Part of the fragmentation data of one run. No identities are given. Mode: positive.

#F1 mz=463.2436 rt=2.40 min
strong (>30%): 136.0752
medium (5-30%): 91.0539 119.0492 129.0598 129.1033 137.0800 146.0896 181.0959 215.1365 239.1513 240.1302 299.1421

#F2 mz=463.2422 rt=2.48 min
strong (>30%): 136.0760
medium (5-30%): 129.0650 129.1015 137.0814 147.0454 181.0995 211.1210 215.1399 239.1488 240.1363 292.1271 299.1396 300.1362 367.2079 368.1922

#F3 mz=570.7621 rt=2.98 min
strong (>30%): 230.1141
medium (5-30%): 70.0666 110.0716 133.0571 213.0878 215.1394 217.0782 217.1175 231.1173 243.1348 244.1331 329.1763 481.2441 483.1817

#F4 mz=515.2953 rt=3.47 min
strong (>30%): 147.0749 244.1282
medium (5-30%): 129.0994 130.0502 187.1059 227.1010 245.1324 277.1116 294.1463 307.1304 324.1468 342.1686 405.2003 506.2959
weak (<5%): 246.1347 334.1749 423.2162 477.2616

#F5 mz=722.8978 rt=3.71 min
strong (>30%): 244.1298
medium (5-30%): 147.0767 227.1047 245.1311 281.1454 284.1237 514.2905
weak (<5%): 70.0652 169.1332 173.1308 204.0868 246.1328 251.1427 279.1372 285.1230 309.1465 317.1698 397.2106 440.2487 509.7834 515.2883 524.7892 545.8174 643.3708 680.8770 696.3826

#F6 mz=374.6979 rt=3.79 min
strong (>30%): 136.0751 181.0975
medium (5-30%): 86.0950 132.1006 137.0776 169.1344 182.1004 227.1044 229.0936 244.0980 258.1094 264.1372 275.1009 292.1276 338.1403 360.1200
weak (<5%): 72.0821 119.0498 147.0423 164.0712 199.1031 202.0871 228.1082 230.1189 293.1341

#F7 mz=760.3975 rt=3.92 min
strong (>30%): 270.1241 287.1499 297.1286 298.1198 315.1458 425.1952 426.1795 443.2044 525.2460 542.2711 760.4011
medium (5-30%): 101.0723 130.0662 200.1387 219.1351 228.1347 269.1406 271.1293 314.1559 316.1485 327.1490 341.2221 414.2191 427.1831 428.2513 444.2046 446.2622 497.2546 514.2799 524.2619 526.2458 543.2734 638.3351 655.3536 742.3910 743.3782

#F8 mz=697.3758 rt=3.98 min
strong (>30%): 201.1241 648.3860 648.8885 697.3752
medium (5-30%): 86.0975 129.1029 175.1162 198.1221 226.1194 229.1184 244.1297 288.2003 311.1939 387.2738 443.2851 477.7922 478.2917 491.7922 492.2844 500.3584 534.3345 534.8369 535.3380 539.3180 590.8687 591.3708 628.4202 629.4172 639.8743 640.3813 649.3900
weak (<5%): 242.1499 388.2632 501.3644 628.3672 649.8922

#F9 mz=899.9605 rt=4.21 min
strong (>30%): 86.0974 129.1028 187.1082 200.1387 228.1342 233.1282 243.1093 261.1229 315.2018 342.1773 357.1528 359.2037 390.1777 424.1869 470.2366 495.2260 504.2206 600.2798 617.3062 618.3044 623.3205 713.3667 730.3890 809.4194 883.4330 899.9600
medium (5-30%): 363.2010 386.2403 487.1949 549.3027 583.2548 624.3212 731.3870 755.3450 810.4219 884.4344

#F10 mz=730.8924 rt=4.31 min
strong (>30%): 136.0758 231.1726
medium (5-30%): 84.0451 101.0728 120.0817 137.0805 183.1498 235.1433 236.1473 246.1351 263.1407 264.1398 339.2027 374.1836 386.2091 386.6876 394.2330 407.2102 413.7039 483.2560 502.2695 507.2623 507.7686 513.2710 516.7682 525.7693 597.8069 598.3041 606.8058 610.3049 615.8157 627.3081 656.8412 693.3274 711.3379 729.3613

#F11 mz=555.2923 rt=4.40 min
strong (>30%): 245.1126
medium (5-30%): 70.0654 120.0830 148.0594 157.1117 227.1014 246.1167 259.1548 260.1550 287.1488 304.1735 406.2218 423.2487 434.2161 451.2451 505.2932 522.3162 523.3248 533.2948 550.3197 551.3140
weak (<5%): 169.0957 199.1080 217.1304 219.1543 276.1831 295.1640 506.3017

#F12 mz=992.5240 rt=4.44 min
strong (>30%): 129.1026 185.1288 187.1077 200.1387 315.2023 357.1502 386.2393 424.1883 495.2225 526.2980 623.3190 784.4016 801.4256 809.4215 810.4196 883.4346 914.5105 992.5230
medium (5-30%): 157.1345 228.1350 233.1292 261.1244 298.2139 363.2032 412.2556 504.2201 549.3028 617.3052 624.3217 637.3302 654.3563 755.3384 802.4243 884.4398 897.4853 915.5092

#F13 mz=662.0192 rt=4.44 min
strong (>30%): 120.0795 129.1037 136.0751 157.1343 187.1069 233.1280 261.1241 424.1865 495.2260
medium (5-30%): 70.0666 86.0967 101.0690 185.1281 200.1401 228.1342 229.0923 234.1333 243.1104 246.1199 262.1280 298.2136 315.2050 327.1381 342.1774 357.1473 358.1590 363.2032 398.1714 405.2133 405.7184 425.1909 543.3216 549.3077 622.0204 623.3228 654.3575

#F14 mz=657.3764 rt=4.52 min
strong (>30%): 86.0969 183.1495 211.1440 231.1704 395.2068 395.7084 410.2124 419.2191 443.7319 458.7380 467.7424 500.2748 500.7753 515.2794 515.7814 615.3571 615.8601 630.3614 630.8643
medium (5-30%): 70.0661 381.2073 396.2141 404.7297 405.2229 410.7136 419.7173 441.3105 444.2357 459.2429 501.2798 524.2818 524.7882 556.8138 557.3188 571.8203 572.3207

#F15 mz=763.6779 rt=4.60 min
strong (>30%): 120.0806 216.0982 216.1349 226.1200 245.1847 354.2126 530.2940 632.3762 643.3763 681.9088 682.4103
medium (5-30%): 86.0976 101.0725 105.0667 129.1011 132.0998 191.1200 197.1306 198.1236 233.1661 261.1606 303.1295 339.2016 370.7182 425.2532 431.2213 524.3215 531.2993 623.3611 632.8815 644.3818 682.9089 750.7444 751.0737 751.4162 751.7381

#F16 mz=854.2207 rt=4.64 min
strong (>30%): 86.0972 120.0809 245.1856
medium (5-30%): 121.0859 129.1035 173.1299 183.1508 201.1242 211.1438 219.1162 226.1180 233.1648 246.1897 261.1605 281.1512 339.2063 347.1770 354.2155 392.1872 395.2267 410.2050 524.3132 621.7988 640.3693 730.4139 738.6476 756.4156 756.6585 771.4389 786.4362 821.4702 835.9755 836.4858 836.9883 838.4265 844.4928

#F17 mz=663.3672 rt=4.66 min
strong (>30%): 120.0817 622.0268
medium (5-30%): 84.0829 86.0943 101.0723 129.0994 132.1031 136.0771 183.1134 183.1492 219.1118 245.1844 261.1204 271.2113 281.1961 299.2072 300.2122 493.2436 509.2681 593.7996 594.3093 621.9563 623.0317 642.3312
weak (<5%): 191.1129 233.1289 410.2426 445.2128 528.2856 556.8096 559.3278 594.7974 642.8147

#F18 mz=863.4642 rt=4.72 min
strong (>30%): 244.1291
medium (5-30%): 147.0775 201.1227 245.1321 300.1877 337.2246 365.2186
weak (<5%): 70.0636 212.1007 227.0992 241.1738 281.1194 299.1336 301.1949 338.2228 399.2025 408.1823 412.2160 463.2523 609.3497 610.3347 655.3374 776.4346 777.4406

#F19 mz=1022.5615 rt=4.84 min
strong (>30%): 400.1507 441.3085 499.1843 529.1940 980.0409 980.5401 995.0451 995.5477 996.0461
medium (5-30%): 211.1445 231.1711 276.1001 370.1402 372.1547 382.1401 418.1608 500.1860 511.1819 530.1953 547.2048 730.9506 731.4506 879.9655 880.4644 936.5045 937.0089 941.5395 981.0423 986.0407 986.5402 987.0430 996.5505 1013.0505 1013.5632 1014.0609 1022.5678

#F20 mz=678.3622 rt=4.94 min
strong (>30%): 199.1079 227.1027 326.1710 491.2503 621.3507
medium (5-30%): 70.0662 72.0816 120.0814 166.0857 217.1334 228.1060 245.1281 265.1540 298.1766 311.1783 327.1735 359.7061 360.2071 434.2194 451.2436 471.2259 473.2378 481.7665 492.2539 522.3185 546.2907 546.7858 550.3138 551.3198 593.3556 594.3582 622.3533
weak (<5%): 229.1162 266.1582 433.2373 533.2885

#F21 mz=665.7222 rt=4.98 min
strong (>30%): 622.0311
medium (5-30%): 70.0657 86.0971 101.0719 118.0871 136.0762 169.1313 181.0941 183.1494 197.1260 211.1466 230.1123 231.1696 249.1589 250.1621 258.1096 292.1283 310.2133 405.2126 421.1773 534.2599 623.0309
weak (<5%): 195.0770 213.0882 277.1550 278.1624 326.1682 367.2337 388.7459 406.2177 449.1638 496.8035 497.2961 540.0081 626.3796 639.8463

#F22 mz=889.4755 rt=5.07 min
strong (>30%): 173.1283 314.1717
medium (5-30%): 70.0659 86.0945 174.1312 183.1515 187.1446 195.1166 197.1271 201.1209 211.1440 215.1408 217.1184 223.1540 226.1231 251.1528 256.1659 258.1428 284.1591 296.1610 302.1704 315.1730 340.1605 341.1809 363.1740 397.2421 573.3163 850.1254 850.4659
weak (<5%): 110.0725 202.1285 229.1573 285.1673 298.1797 453.2414 524.3118

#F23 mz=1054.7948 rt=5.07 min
strong (>30%): 341.1832 647.3419
medium (5-30%): 136.0781 197.1320 199.1807 211.1419 227.1764 231.1727 244.1301 245.1299 258.1087 292.1298 293.1319 324.2291 342.1839 390.2382 391.2390 405.2119 407.2670 421.1738 441.3061 442.3114 518.2932 519.2957 534.2536 648.3442 744.3983 834.4648 859.5024 939.0368 939.5440 940.0366 956.5450 957.5486 996.0784 996.5802

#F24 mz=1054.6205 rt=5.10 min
strong (>30%): 136.0766 227.1755 292.1283 341.1814 421.1723 441.3075 518.2925 647.3392 648.3420 1054.6166
medium (5-30%): 157.1344 181.0991 197.1292 199.1806 211.1442 244.0932 244.1271 258.1090 342.1822 390.2395 405.2105 407.2671 422.1782 428.2171 442.3105 519.2973 534.2579 619.3453 649.3457 730.9508 843.4609 928.5067 939.0482 939.5364 956.5474 996.0858

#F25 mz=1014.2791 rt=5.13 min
strong (>30%): 341.1817
medium (5-30%): 120.0819 136.0764 187.1459 244.1300 342.1848 395.2243
weak (<5%): 86.0981 147.0773 169.1331 183.1477 195.1149 197.1304 211.1449 215.1409 226.1221 227.1022 231.1693 245.1277 258.1115 278.1515 292.1278 296.1594 343.1856 367.2328 405.2124 441.3069 488.2439 526.2704 527.2744 616.3770 643.3850 673.3345 730.9529 731.4495 735.9302

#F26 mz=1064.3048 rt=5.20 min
strong (>30%): 341.1832
medium (5-30%): 173.1284 244.1305 302.1715 342.1859 488.2552 673.3354
weak (<5%): 120.0823 147.0774 187.1421 195.1120 201.1208 211.1434 226.1197 245.1287 263.1408 278.1514 280.1666 284.1625 296.1597 296.1984 298.1720 323.1765 340.1638 343.1891 367.2310 395.2299 455.2630 489.2596 498.2966 526.2629 527.2800 583.3151 640.3668 655.3369 909.4749

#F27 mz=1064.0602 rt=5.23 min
strong (>30%): 341.1808
medium (5-30%): 120.0801 147.0775 173.1281 201.1221 227.1037 244.1295 245.1158 263.1376 340.1616 342.1839 395.2646 397.2394 453.2505 488.2545 526.2750 583.3212 638.3441 673.3301
weak (<5%): 86.0958 126.0567 136.0776 226.1199 284.1581 296.1637 296.1953 302.1714 308.1986 326.1701 343.1884 377.2206 455.2633 475.2261 609.3395 933.5542 1032.6177

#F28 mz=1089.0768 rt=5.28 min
strong (>30%): 392.1944 410.2049 640.3693
medium (5-30%): 120.0808 159.1141 187.1093 187.1449 201.1266 212.1401 215.1376 226.1163 231.1681 245.1282 278.1497 295.1370 296.1638 300.1949 313.1527 323.1726 377.2219 382.2093 393.1987 395.2316 396.2372 412.2191 463.2679 481.2793 491.2594 492.2706 509.2728 526.2683 543.3142 641.3713 673.3382 787.4366 1014.1979

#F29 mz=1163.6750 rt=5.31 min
strong (>30%): 219.1132 332.1972 441.3071 445.2805 865.4434 1163.6727
medium (5-30%): 86.0972 191.1199 211.1433 231.1701 258.1089 292.1275 324.2286 333.2002 405.2138 417.2884 421.1712 442.3112 446.2828 495.2607 534.2569 580.3477 608.3467 609.3475 736.4039 737.4100 742.4498 837.4478 866.4482 898.5546 1048.0978 1048.5892 1049.0945 1094.6676 1151.6978 1152.6964

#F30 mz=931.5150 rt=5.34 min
strong (>30%): 86.0973 136.0744 143.1172 169.1342 197.1276 211.1419 231.1712 233.1284 258.1073 292.1285 441.3057 613.8075 614.3041 649.3216 649.8268 722.8575 723.3588 734.3727 734.8751 779.3918 779.9001 835.9386 864.4478
medium (5-30%): 101.0712 171.1138 183.1486 261.1220 324.2299 421.1747 510.8030 615.8677 650.3210 731.4495 864.9457 920.9935 921.5155

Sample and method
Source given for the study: food metagenome
Acquired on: maXis
Method: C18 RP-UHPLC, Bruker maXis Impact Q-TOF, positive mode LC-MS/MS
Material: food and beverage
Extract: ethanol
Study: Global Foodomics dataset 3500
